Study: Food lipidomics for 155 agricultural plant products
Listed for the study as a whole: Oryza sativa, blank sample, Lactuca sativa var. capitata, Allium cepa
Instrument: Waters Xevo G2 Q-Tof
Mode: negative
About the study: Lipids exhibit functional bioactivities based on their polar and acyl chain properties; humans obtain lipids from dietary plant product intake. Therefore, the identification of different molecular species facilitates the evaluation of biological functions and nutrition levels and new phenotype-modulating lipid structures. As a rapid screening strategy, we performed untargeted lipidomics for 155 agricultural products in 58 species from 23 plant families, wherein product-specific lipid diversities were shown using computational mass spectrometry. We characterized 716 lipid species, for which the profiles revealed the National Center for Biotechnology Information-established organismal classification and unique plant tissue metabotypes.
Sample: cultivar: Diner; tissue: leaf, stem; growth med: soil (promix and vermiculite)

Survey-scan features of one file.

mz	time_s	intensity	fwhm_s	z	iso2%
848.635	352	5.8e2	6	-	-
940.547	352	2.9e2	4	-	-
768.649	352	2.5e2	4	-	-
123.056	352	2.1e2	18	-	-
781.631	353	5.1e2	8	-	-
892.683	353	3.3e2	2	-	-
766.674	353	3.2e2	9	-	-
144.878	353	3.2e2	3	-	-
107.023	353	2.0e2	2	-	-
576.510	353	8.4e2	3	-	-
852.703	353	5.4e2	6	-	-
952.677	353	3.7e2	3	-	-
124.052	353	2.2e2	7	-	-
713.643	354	7.1e2	6	-	-
781.607	354	6.4e2	4	-	-
889.665	354	5.8e2	11	-	-
1055.741	354	2.4e2	6	-	-
752.649	354	5.6e2	6	-	-
950.666	354	5.6e2	4	1	-
852.685	354	4.7e2	5	-	-
724.644	354	3.7e2	5	-	-
127.050	354	2.2e2	4	-	-
724.657	356	6.8e2	6	1	-
779.663	356	6.0e2	4	-	-
753.641	356	3.9e2	4	-	-
666.647	356	3.4e2	4	-	-
853.699	356	3.2e2	5	-	-
856.631	356	3.0e2	4	-	-
770.646	356	2.2e2	8	-	-
738.627	356	2.0e2	5	-	-
704.598	356	2.0e2	5	-	-
693.458	357	7.1e2	8	-	-
873.636	357	7.0e2	6	1	90
890.666	357	6.3e2	2	-	-
915.697	357	3.8e2	7	-	-
144.881	357	4.4e2	4	-	-
1125.729	357	2.9e2	6	-	-
912.668	357	2.3e2	9	-	-
106.041	357	2.1e2	7	-	-
697.466	358	6.2e2	5	-	-
800.537	358	4.6e2	4	-	-
802.569	358	3.8e2	3	-	-
1151.731	358	3.0e2	4	-	-
695.472	358	3.0e2	3	-	-
672.477	359	3.3e2	3	-	-
896.640	359	8.3e2	13	-	-
846.658	359	8.3e2	6	-	-
840.637	359	7.8e2	3	-	-
882.628	359	5.2e2	3	-	-
894.608	359	4.9e2	1	-	-
197.810	359	4.4e2	2	-	-
870.604	359	4.3e2	3	-	-
936.603	359	4.1e2	3	-	-
1090.732	359	3.9e2	2	1	-
938.544	359	7.4e2	9	-	-
930.723	359	7.2e2	3	1	-
897.661	359	4.4e2	3	-	-
521.496	359	3.0e2	2	-	-
954.550	359	2.8e2	2	-	-
983.737	359	5.5e2	3	-	-
100.938	359	5.4e2	4	-	-
901.669	359	3.4e2	2	-	-
180.844	360	7.7e2	5	-	-
924.608	360	5.2e2	6	1	-
926.540	360	5.0e2	2	-	-
696.483	360	2.6e2	4	-	-
921.692	360	2.2e2	5	-	-
123.063	360	2.1e2	5	-	-
849.623	360	3.2e2	5	-	-
697.492	360	3.1e2	3	-	-
496.479	360	1.9e2	3	-	-
766.614	361	5.2e2	5	-	-
850.625	361	3.0e2	7	-	-
984.740	361	2.6e2	6	-	-
505.460	361	2.5e2	6	-	-
894.621	362	4.6e2	3	-	-
142.883	362	4.1e2	3	-	-
860.649	362	2.8e2	4	-	-
868.607	363	8.6e2	6	-	-
874.644	363	6.7e2	4	-	-
320.717	363	4.6e2	4	-	-
929.528	363	3.2e2	3	-	-
219.848	363	2.1e2	6	-	-
897.644	364	6.3e2	9	-	-
766.625	364	4.2e2	11	-	-
824.627	364	3.9e2	5	-	-
1440.909	364	3.7e2	4	-	-
958.719	364	2.6e2	4	-	-
509.498	365	7.9e2	7	-	-
872.672	365	6.6e2	7	1	-
927.526	365	4.2e2	6	-	-
199.806	365	2.7e2	8	-	-
829.634	365	2.3e2	4	-	-
957.727	366	6.9e2	3	-	-
667.643	366	5.8e2	4	-	-
1054.782	366	3.4e2	4	-	-
666.640	366	7.3e2	5	-	-
862.667	366	6.6e2	8	-	-
742.656	366	5.6e2	4	1	-
924.593	366	2.1e2	4	-	-
825.631	366	2.1e2	9	-	-
120.056	367	3.5e2	7	-	-
195.813	368	6.7e2	8	-	-
1439.902	368	6.5e2	18	-	-
1006.770	368	4.9e2	6	-	-
883.656	368	3.4e2	5	-	-
882.615	368	3.0e2	8	-	-
130.045	368	2.3e2	4	-	-
106.039	368	2.2e2	4	-	-
903.699	368	2.0e2	3	-	-
514.498	369	6.6e2	6	-	-
1101.722	369	6.2e2	5	-	-
838.624	369	5.2e2	7	-	-
694.644	369	3.3e2	6	-	-
505.464	369	3.1e2	10	-	-
882.642	369	2.6e2	9	-	-
694.468	369	2.5e2	6	-	-
937.547	371	7.4e2	13	-	-
792.683	371	5.8e2	6	-	-
938.534	371	5.4e2	6	-	-
741.645	371	5.0e2	6	-	-
873.686	371	3.4e2	7	-	-
901.670	371	2.6e2	4	1	-
1440.923	371	8.3e2	4	-	-
793.666	371	7.3e2	4	-	-
1031.776	371	3.8e2	7	-	-
322.716	371	3.5e2	6	-	-
876.665	372	5.6e2	7	-	-
959.736	372	4.8e2	5	-	-
822.649	372	3.6e2	6	-	-
320.715	372	2.4e2	11	-	-
137.011	373	3.7e2	6	-	-
1030.765	374	8.1e2	8	-	-
950.619	374	7.9e2	6	-	-
912.702	374	6.3e2	6	-	-
934.714	374	6.2e2	4	-	-
920.651	374	4.3e2	7	-	-
144.881	374	3.3e2	15	-	-
912.689	374	4.3e2	5	-	-
535.517	374	3.5e2	4	-	-
694.458	374	2.3e2	2	-	-
670.450	375	6.2e2	10	-	-
199.804	375	5.8e2	3	-	-
960.743	375	2.6e2	6	-	-
697.486	375	2.5e2	6	-	-
921.645	375	2.5e2	4	-	-
886.690	376	8.1e2	5	-	-
972.597	376	2.5e2	5	-	-
800.535	376	2.1e2	4	-	-
107.025	377	2.3e2	3	-	-
898.639	377	3.6e2	2	-	-
691.441	377	6.9e2	16	-	-
883.616	377	2.0e2	3	-	-
800.548	378	3.6e2	3	-	-
195.809	378	7.6e2	4	-	-
1047.743	378	4.9e2	5	-	-
1109.724	378	2.6e2	3	1	-
573.476	378	2.4e2	3	-	-
672.470	379	4.4e2	5	-	-
1049.731	379	2.1e2	4	-	-
485.288	379	5.0e2	3	-	-
1047.722	379	4.9e2	5	-	-
219.847	379	3.6e2	3	-	-
1442.922	380	6.7e2	3	-	-
1048.746	380	2.9e2	6	-	-
692.438	380	2.7e2	5	-	-
875.657	380	2.6e2	5	-	-
896.640	380	8.4e2	8	1	-
767.425	380	5.4e2	2	-	-
710.664	380	4.2e2	4	-	-
1055.781	380	3.9e2	7	-	-
951.522	380	2.9e2	3	-	-
717.645	380	2.5e2	4	-	-
505.469	380	2.0e2	2	-	-
670.453	381	6.3e2	4	-	-
748.648	381	5.2e2	3	-	-
514.506	381	4.6e2	2	-	-
808.631	381	3.4e2	4	-	-
746.648	381	8.2e2	4	-	-
1440.904	381	7.2e2	3	-	-
1443.929	381	7.0e2	6	-	-
898.660	381	2.9e2	3	-	-
768.416	381	2.1e2	3	-	-
773.664	382	5.9e2	3	1	-
691.429	382	5.0e2	2	-	-
1443.945	382	4.8e2	3	-	-
123.057	382	3.6e2	2	-	-
603.535	382	3.1e2	2	-	-
885.680	382	7.8e2	2	-	-
950.629	382	2.2e2	2	-	-
187.941	382	2.2e2	2	-	-
743.658	382	5.9e2	2	-	-
747.651	382	5.4e2	4	-	-
800.539	382	2.3e2	4	-	-
694.656	382	3.4e2	3	-	-
322.717	382	3.1e2	3	-	-
1056.788	382	3.0e2	4	-	-
791.651	382	2.8e2	3	-	-
1083.776	382	2.8e2	4	-	-
1557.062	382	2.7e2	6	-	-
